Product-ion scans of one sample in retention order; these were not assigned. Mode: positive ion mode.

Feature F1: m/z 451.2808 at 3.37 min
59.064 (5), 75.047 (1), 85.099 (1), 131.066 (1), 132.078 (1), 195.037 (2), 267.266 (3), 268.271 (5), 315.234 (1), 341.307 (7), 342.311 (45), 389.269 (1), 390.974 (3), 408.982 (1), 415.347 (8), 416.346 (100), 434.353 (16), 451.286 (12)

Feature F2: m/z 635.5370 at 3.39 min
59.062 (17), 178.110 (2), 195.034 (1), 217.015 (2), 329.243 (8), 351.064 (2), 351.309 (1), 408.306 (3), 441.318 (3), 517.250 (7), 517.273 (15), 531.169 (4), 572.375 (5), 575.145 (4), 575.304 (13), 599.507 (4), 635.530 (100)

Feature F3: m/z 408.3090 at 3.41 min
81.019 (14), 94.028 (5), 149.024 (11), 150.089 (5), 164.106 (6), 178.119 (10), 192.136 (6), 195.124 (6), 206.152 (10), 220.167 (12), 221.175 (79), 222.182 (6), 248.163 (5), 250.178 (100), 266.174 (27), 362.304 (23), 391.340 (5), 408.308 (52)

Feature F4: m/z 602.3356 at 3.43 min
133.081 (8), 195.041 (9), 217.018 (69), 220.164 (5), 220.180 (7), 221.175 (47), 222.179 (21), 250.177 (82), 266.173 (18), 362.303 (19), 408.309 (78), 477.305 (6), 482.215 (29), 500.230 (8), 542.157 (6), 543.261 (9), 584.480 (13), 602.333 (100)

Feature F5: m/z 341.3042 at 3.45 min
59.063 (36), 77.040 (3), 91.055 (5), 152.063 (10), 153.071 (2), 165.071 (10), 167.095 (6), 171.056 (4), 201.046 (3), 228.095 (16), 229.041 (9), 247.052 (4), 259.070 (7), 280.950 (2), 281.041 (3), 296.955 (3), 323.225 (12), 341.306 (100)

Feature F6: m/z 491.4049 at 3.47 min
59.062 (72), 195.036 (8), 210.182 (3), 409.284 (9), 409.306 (8), 431.244 (53), 432.249 (2), 433.291 (5), 433.360 (3), 433.377 (11), 435.229 (6), 491.403 (100)

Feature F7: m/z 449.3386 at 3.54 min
59.062 (97), 59.085 (1), 116.972 (6), 129.055 (2), 195.036 (8), 342.311 (10), 367.283 (27), 414.346 (8), 431.025 (2), 432.341 (15), 449.335 (100)

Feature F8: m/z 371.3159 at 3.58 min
59.063 (20), 116.967 (44), 118.983 (2), 134.982 (2), 159.013 (3), 184.856 (5), 195.036 (100), 252.958 (3), 268.264 (6), 268.952 (13), 293.002 (2), 294.995 (3), 309.281 (7), 310.993 (10), 311.009 (5), 329.004 (27), 353.036 (6), 353.056 (3)

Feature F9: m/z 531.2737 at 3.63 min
81.035 (1), 111.048 (1), 119.085 (41), 133.066 (7), 151.074 (1), 235.148 (3), 243.096 (2), 263.123 (6), 307.113 (3), 337.091 (1), 337.110 (1), 337.145 (2), 337.213 (1), 397.203 (10), 411.034 (2), 411.181 (4), 471.317 (1), 531.276 (100)

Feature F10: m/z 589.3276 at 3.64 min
59.063 (18), 195.038 (1), 201.045 (7), 395.070 (10), 587.480 (1), 589.327 (100)

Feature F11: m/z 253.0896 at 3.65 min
59.062 (34), 88.937 (3), 92.932 (1), 114.953 (3), 116.968 (60), 134.978 (6), 152.988 (2), 195.036 (100), 253.090 (11)

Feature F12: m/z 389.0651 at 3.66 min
116.968 (27), 134.979 (4), 152.989 (2), 195.036 (100), 371.054 (20), 389.064 (7)

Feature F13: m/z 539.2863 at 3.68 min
59.068 (2), 116.966 (1), 213.000 (7), 371.058 (3), 405.230 (23), 423.242 (8), 479.262 (100), 483.093 (4)

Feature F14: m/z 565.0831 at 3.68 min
116.971 (3), 161.025 (1), 195.037 (21), 210.917 (3), 268.945 (1), 311.006 (7), 329.007 (9), 371.055 (100), 565.076 (13)

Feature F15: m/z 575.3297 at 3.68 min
195.036 (1), 217.018 (100), 323.227 (2), 381.300 (11), 397.263 (1), 457.289 (1), 558.478 (1), 575.324 (33)

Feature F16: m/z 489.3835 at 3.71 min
59.062 (34), 181.953 (5), 195.036 (40), 341.309 (49), 397.328 (25), 448.218 (100), 454.355 (29), 454.376 (7), 471.379 (43)

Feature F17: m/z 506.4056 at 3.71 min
57.038 (2), 75.041 (1), 75.047 (2), 113.060 (5), 131.069 (2), 187.098 (5), 267.267 (11), 341.304 (53), 355.286 (7), 359.315 (41), 397.332 (100), 471.365 (83), 488.414 (2), 489.376 (30), 489.398 (8), 506.404 (25)

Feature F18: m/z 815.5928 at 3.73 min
323.227 (23), 341.238 (6), 341.305 (1), 397.263 (11), 415.273 (6), 457.284 (100), 475.293 (3), 489.318 (1), 663.524 (9), 681.533 (11), 755.567 (41), 815.592 (84)

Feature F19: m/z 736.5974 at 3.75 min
245.159 (5), 267.269 (10), 268.272 (10), 323.225 (6), 341.305 (44), 342.309 (63), 343.312 (31), 359.315 (64), 360.319 (100), 361.322 (62), 376.343 (37), 377.347 (55), 378.290 (99), 378.350 (33), 415.273 (5), 557.445 (98), 557.947 (4), 736.600 (17)

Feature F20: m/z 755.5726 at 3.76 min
184.075 (1), 323.227 (30), 341.238 (6), 379.251 (1), 395.997 (1), 397.270 (59), 415.268 (24), 489.310 (6), 576.411 (5), 663.519 (31), 681.531 (35), 695.529 (1), 755.570 (100)

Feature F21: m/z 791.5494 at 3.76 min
323.226 (14), 341.236 (4), 397.262 (8), 415.273 (9), 433.241 (8), 489.306 (2), 607.497 (1), 663.524 (13), 681.535 (18), 755.573 (25), 773.561 (1), 791.548 (100)

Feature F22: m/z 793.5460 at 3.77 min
323.225 (14), 324.230 (1), 341.238 (2), 397.260 (6), 415.274 (6), 417.271 (2), 433.242 (2), 434.243 (2), 435.235 (6), 435.383 (2), 489.312 (2), 663.523 (9), 665.528 (3), 681.531 (11), 683.544 (4), 755.570 (15), 757.572 (7), 793.546 (100)

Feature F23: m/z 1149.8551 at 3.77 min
323.225 (2), 397.263 (1), 415.276 (2), 433.241 (3), 489.309 (1), 663.526 (6), 681.532 (5), 755.568 (17), 791.546 (100), 1149.852 (11)

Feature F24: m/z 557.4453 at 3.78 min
112.029 (2), 131.001 (3), 223.047 (5), 245.159 (9), 323.226 (19), 341.238 (3), 341.308 (5), 378.289 (100), 397.262 (2), 415.273 (13), 489.316 (1), 557.444 (76)

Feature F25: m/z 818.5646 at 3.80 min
323.226 (13), 341.237 (3), 397.264 (5), 415.274 (1), 458.286 (1), 459.290 (1), 460.259 (64), 478.269 (3), 663.527 (2), 681.526 (2), 755.568 (4), 756.573 (2), 758.580 (1), 818.567 (100)

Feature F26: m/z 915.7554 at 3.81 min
245.159 (1), 323.231 (1), 378.291 (48), 481.196 (2), 557.252 (2), 557.443 (100), 557.945 (5), 736.597 (25), 737.098 (2), 855.492 (1)

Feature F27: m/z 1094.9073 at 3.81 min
341.298 (1), 359.315 (5), 360.319 (4), 361.327 (2), 376.343 (4), 377.350 (6), 378.289 (28), 378.791 (1), 555.662 (2), 557.443 (100), 557.947 (5), 734.654 (1), 735.648 (2), 736.597 (37), 736.649 (2), 737.098 (4), 915.749 (8), 1094.897 (1)

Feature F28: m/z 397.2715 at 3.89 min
101.067 (1), 149.024 (15), 150.026 (8), 195.037 (2), 216.949 (2), 232.984 (1), 250.079 (2), 256.969 (3), 262.153 (2), 277.026 (5), 314.986 (7), 323.228 (44), 337.254 (2), 341.233 (9), 367.259 (3), 380.220 (8), 380.318 (2), 397.272 (100)

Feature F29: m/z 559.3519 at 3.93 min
98.936 (1), 147.117 (1), 195.034 (2), 201.045 (18), 219.054 (5), 365.146 (5), 365.330 (6), 559.360 (100)

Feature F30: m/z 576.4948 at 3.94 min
119.089 (6), 151.146 (4), 165.166 (4), 217.018 (99), 218.021 (29), 279.234 (56), 323.223 (12), 381.294 (5), 382.300 (5), 457.288 (19), 458.281 (6), 461.353 (6), 486.223 (8), 541.432 (6), 541.462 (20), 559.336 (4), 559.472 (100), 576.487 (87)

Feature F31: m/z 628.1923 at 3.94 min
207.035 (5), 223.066 (25), 267.001 (18), 281.053 (20), 285.005 (3), 297.086 (10), 341.022 (16), 355.070 (100), 371.102 (97), 389.110 (3), 429.089 (15), 445.119 (30), 522.239 (4), 577.139 (3), 593.147 (8), 593.165 (6), 611.179 (5), 628.195 (55)

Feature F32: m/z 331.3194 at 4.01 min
91.055 (37), 92.058 (7), 107.075 (8), 116.970 (32), 137.103 (7), 149.020 (16), 150.025 (20), 173.129 (8), 180.153 (10), 205.081 (8), 206.083 (10), 254.994 (9), 273.015 (100), 287.053 (10), 296.227 (27), 313.286 (17), 314.146 (48), 314.281 (10)

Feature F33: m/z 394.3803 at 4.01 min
59.063 (100), 89.063 (2), 133.085 (3), 149.025 (2), 195.039 (2), 195.122 (9), 232.981 (6), 250.996 (3), 293.001 (3), 311.019 (3), 331.259 (2), 359.268 (1), 359.315 (2), 377.335 (11), 394.379 (35)

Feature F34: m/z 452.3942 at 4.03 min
59.062 (6), 81.069 (2), 89.062 (6), 95.087 (2), 133.085 (13), 139.110 (3), 153.125 (3), 173.135 (2), 195.121 (2), 239.150 (41), 258.281 (2), 305.283 (2), 399.361 (13), 399.376 (4), 417.371 (100), 434.337 (2), 435.380 (68), 452.388 (51)

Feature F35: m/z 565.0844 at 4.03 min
104.106 (2), 116.967 (2), 159.018 (2), 161.029 (1), 195.036 (26), 252.959 (2), 268.950 (5), 295.005 (1), 310.998 (5), 329.007 (12), 353.042 (4), 371.055 (100), 565.086 (14)

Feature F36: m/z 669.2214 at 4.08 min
59.062 (21), 116.969 (1), 195.033 (2), 217.013 (1), 279.092 (2), 381.310 (5), 475.255 (3), 669.219 (100)

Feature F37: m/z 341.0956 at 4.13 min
57.071 (2), 67.057 (1), 71.084 (2), 77.039 (1), 85.111 (2), 152.058 (5), 166.084 (3), 171.061 (1), 182.070 (1), 215.027 (2), 228.087 (4), 229.044 (4), 259.061 (5), 324.324 (14), 341.100 (100)

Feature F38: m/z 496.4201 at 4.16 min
89.063 (9), 133.084 (9), 177.108 (6), 184.074 (18), 195.118 (2), 283.175 (56), 285.279 (3), 301.141 (5), 392.020 (4), 414.121 (3), 414.263 (38), 414.292 (6), 415.397 (3), 461.388 (8), 478.327 (4), 478.347 (2), 479.393 (13), 496.419 (100)

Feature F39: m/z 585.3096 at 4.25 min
116.968 (9), 134.978 (1), 152.989 (3), 195.037 (100), 312.212 (2), 523.278 (6), 568.418 (2), 585.313 (11)

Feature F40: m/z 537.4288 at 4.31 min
59.062 (26), 73.048 (1), 147.073 (2), 195.038 (7), 238.998 (3), 281.054 (3), 282.058 (15), 342.031 (4), 375.292 (3), 416.031 (2), 477.146 (5), 477.308 (1), 504.127 (5), 519.295 (4), 520.138 (4), 537.426 (100)

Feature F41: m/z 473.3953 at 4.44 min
59.062 (100), 59.085 (2), 116.976 (3), 195.036 (22), 232.987 (2), 237.075 (3), 237.089 (5), 279.097 (17), 279.182 (3), 390.979 (5), 473.394 (95)

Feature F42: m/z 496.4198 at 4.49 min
89.062 (7), 104.109 (4), 133.084 (17), 155.068 (4), 177.109 (6), 184.076 (19), 217.019 (4), 283.174 (64), 313.278 (6), 419.228 (4), 419.348 (9), 436.243 (5), 437.309 (4), 437.337 (16), 478.318 (19), 479.380 (46), 479.401 (16), 496.421 (100)

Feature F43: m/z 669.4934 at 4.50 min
59.062 (3), 86.095 (1), 146.982 (2), 355.271 (2), 486.425 (20), 587.400 (3), 610.417 (29), 610.450 (5), 669.490 (100)

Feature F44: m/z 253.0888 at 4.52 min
59.062 (35), 88.936 (2), 114.953 (2), 116.968 (63), 118.981 (1), 134.978 (5), 152.988 (3), 195.036 (100), 253.089 (11)

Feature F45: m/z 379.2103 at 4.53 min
149.024 (81), 196.949 (14), 198.950 (9), 214.954 (100), 217.018 (42), 232.967 (26), 249.082 (11), 256.969 (13), 257.005 (11), 258.966 (29), 258.984 (19), 261.149 (11), 272.982 (11), 274.975 (11), 274.999 (22), 318.974 (33), 362.302 (19), 379.212 (40)

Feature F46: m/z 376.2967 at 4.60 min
57.072 (7), 71.089 (4), 81.069 (3), 85.102 (3), 95.088 (6), 109.106 (1), 137.129 (4), 256.963 (12), 267.262 (5), 267.276 (11), 315.989 (15), 341.303 (82), 359.315 (35), 359.340 (16), 374.269 (4), 376.296 (100)

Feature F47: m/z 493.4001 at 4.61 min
59.062 (18), 147.119 (16), 159.015 (9), 159.084 (10), 195.054 (19), 215.138 (10), 223.050 (100), 241.062 (16), 287.025 (23), 305.038 (12), 335.179 (9), 364.182 (16), 381.060 (13), 420.229 (16), 440.283 (11), 475.192 (11), 476.319 (11), 493.406 (66)

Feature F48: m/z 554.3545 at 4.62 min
217.017 (100), 223.059 (1), 355.067 (2), 360.324 (3), 360.336 (1), 371.102 (4), 436.319 (1), 537.439 (1), 554.351 (22)

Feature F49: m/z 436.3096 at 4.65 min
71.087 (1), 98.976 (3), 149.022 (3), 154.052 (1), 264.172 (1), 275.165 (1), 295.189 (1), 296.194 (1), 374.277 (10), 376.289 (57), 391.282 (1), 392.283 (1), 394.302 (11), 400.317 (1), 401.351 (1), 419.316 (4), 419.368 (1), 436.311 (100)

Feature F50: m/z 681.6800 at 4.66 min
59.063 (2), 343.349 (2), 344.352 (100), 621.309 (4), 681.683 (20)

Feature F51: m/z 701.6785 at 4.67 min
184.076 (7), 223.063 (1), 341.023 (1), 355.062 (4), 355.076 (7), 361.332 (21), 362.335 (14), 363.343 (1), 364.362 (100), 371.109 (15), 445.133 (6), 641.427 (6), 643.269 (6), 643.296 (21)

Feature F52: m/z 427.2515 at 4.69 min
164.985 (9), 179.001 (18), 180.981 (4), 194.995 (6), 196.981 (1), 197.012 (1), 210.991 (1), 232.982 (1), 247.063 (10), 261.079 (3), 263.059 (2), 265.075 (1), 329.145 (3), 427.252 (100)

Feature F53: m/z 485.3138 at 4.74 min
173.014 (3), 351.258 (100), 369.267 (16), 425.295 (17), 485.317 (100)

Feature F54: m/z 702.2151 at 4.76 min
221.083 (5), 223.061 (15), 266.997 (4), 281.050 (19), 297.094 (9), 315.086 (6), 341.020 (31), 355.071 (70), 371.100 (48), 429.088 (38), 445.122 (42), 503.104 (8), 519.139 (10), 643.292 (64), 644.277 (13), 644.303 (30), 667.174 (13), 702.210 (100)

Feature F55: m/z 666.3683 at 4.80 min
223.052 (1), 271.206 (2), 279.114 (2), 335.177 (2), 433.153 (3), 453.123 (3), 509.185 (12), 565.247 (8), 621.310 (97), 666.367 (100)

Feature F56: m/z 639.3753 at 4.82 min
223.052 (6), 224.055 (4), 271.207 (4), 272.210 (6), 279.115 (7), 280.119 (6), 335.178 (8), 336.182 (10), 453.123 (8), 454.127 (11), 509.186 (19), 510.188 (31), 565.248 (10), 566.251 (38), 620.320 (2), 621.310 (7), 622.311 (100), 623.946 (3)

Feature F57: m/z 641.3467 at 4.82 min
223.051 (2), 224.053 (1), 272.209 (1), 281.120 (2), 336.181 (2), 337.184 (2), 454.123 (2), 455.127 (3), 456.131 (3), 510.186 (4), 511.191 (12), 512.194 (14), 567.252 (5), 568.256 (15), 622.313 (2), 623.317 (6), 624.320 (100), 641.345 (16)

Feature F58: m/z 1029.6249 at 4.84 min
409.324 (2), 409.335 (1), 565.251 (2), 621.308 (6), 621.338 (1), 622.315 (12), 638.340 (3), 639.340 (4), 643.293 (100), 1029.629 (41)

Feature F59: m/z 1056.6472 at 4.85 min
335.177 (1), 419.316 (1), 453.119 (1), 509.188 (4), 565.244 (7), 621.307 (100), 638.335 (29), 666.369 (1), 1056.642 (11)

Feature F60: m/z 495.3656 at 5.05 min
119.083 (1), 125.054 (2), 125.063 (1), 139.076 (3), 141.060 (2), 147.117 (2), 153.051 (5), 153.060 (6), 157.044 (6), 169.050 (7), 197.079 (2), 301.063 (3), 363.320 (11), 419.353 (78), 495.362 (100)

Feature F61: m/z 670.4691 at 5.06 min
105.072 (7), 385.301 (18), 505.347 (5), 607.396 (5), 625.416 (24), 635.516 (10), 670.472 (100)

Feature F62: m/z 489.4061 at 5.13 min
59.063 (24), 116.966 (7), 195.036 (18), 237.071 (5), 237.087 (19), 295.137 (5), 338.284 (9), 428.386 (3), 429.262 (7), 429.389 (3), 431.340 (35), 431.380 (10), 456.360 (13), 471.336 (21), 489.403 (100)

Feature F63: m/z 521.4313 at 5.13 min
59.062 (33), 184.074 (2), 195.031 (1), 195.041 (5), 417.152 (2), 417.166 (1), 503.362 (5), 503.394 (5), 504.308 (5), 521.426 (100)

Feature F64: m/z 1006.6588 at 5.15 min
259.161 (2), 321.127 (2), 415.181 (2), 458.426 (4), 487.199 (2), 543.251 (4), 599.320 (3), 635.262 (2), 653.256 (12), 691.314 (3), 709.315 (8), 731.405 (3), 747.365 (2), 747.376 (3), 765.383 (13), 821.433 (11), 821.480 (2), 1006.652 (100)

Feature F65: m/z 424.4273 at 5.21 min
59.062 (100), 59.084 (1), 89.060 (3), 149.021 (5), 153.000 (2), 230.257 (2), 239.148 (10), 284.311 (3), 406.247 (2), 407.342 (10), 424.426 (93)

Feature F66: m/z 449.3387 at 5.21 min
59.062 (59), 255.004 (7), 346.925 (7), 431.016 (15), 449.336 (100)

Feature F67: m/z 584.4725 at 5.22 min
116.965 (6), 133.089 (12), 134.977 (6), 195.034 (41), 196.039 (30), 200.086 (5), 371.047 (33), 371.209 (5), 371.237 (50), 372.045 (14), 372.065 (19), 389.061 (7), 390.077 (32), 390.338 (4), 584.464 (100)

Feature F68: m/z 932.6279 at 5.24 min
203.107 (3), 259.169 (100), 581.343 (2), 583.361 (2), 637.411 (5), 639.423 (3), 747.419 (1), 785.460 (6), 803.470 (16), 841.524 (14), 859.534 (34), 897.585 (36), 915.597 (82), 929.647 (1), 932.623 (97)

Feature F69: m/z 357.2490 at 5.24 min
57.073 (1), 81.071 (2), 85.118 (2), 100.115 (3), 104.107 (3), 118.921 (5), 162.948 (19), 180.956 (7), 222.015 (3), 236.242 (5), 256.958 (2), 264.267 (3), 283.262 (4), 284.248 (3), 284.266 (8), 284.279 (2), 348.246 (35), 357.251 (100)

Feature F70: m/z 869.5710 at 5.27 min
184.072 (17), 481.406 (1), 675.443 (1), 675.542 (100), 697.532 (4), 749.454 (2), 856.556 (1), 869.570 (18)

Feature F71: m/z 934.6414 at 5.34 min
415.176 (8), 471.238 (10), 527.301 (17), 563.228 (4), 581.239 (10), 583.362 (4), 619.290 (6), 637.301 (14), 639.425 (4), 675.353 (8), 693.364 (20), 731.416 (13), 749.427 (31), 787.478 (3), 805.486 (11), 843.543 (2), 861.550 (4), 934.641 (100)

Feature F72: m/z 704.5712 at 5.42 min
124.998 (1), 184.074 (24), 185.076 (11), 186.079 (9), 187.082 (1), 371.104 (1), 686.560 (1), 704.570 (100)

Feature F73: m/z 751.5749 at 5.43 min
184.074 (32), 540.448 (1), 568.446 (1), 568.471 (1), 692.439 (4), 716.506 (3), 723.536 (5), 724.558 (3), 734.609 (2), 751.578 (100)

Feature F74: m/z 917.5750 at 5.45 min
540.477 (7), 613.909 (1), 664.469 (14), 723.541 (100), 724.557 (2), 879.439 (1), 917.568 (12)

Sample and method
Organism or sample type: Homo sapiens
Study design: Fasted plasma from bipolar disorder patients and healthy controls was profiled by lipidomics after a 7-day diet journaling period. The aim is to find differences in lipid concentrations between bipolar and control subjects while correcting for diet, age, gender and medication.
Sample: material: fasted plasma; clinical group: bipolar disorder (type I); method: positive mode QTOF
Data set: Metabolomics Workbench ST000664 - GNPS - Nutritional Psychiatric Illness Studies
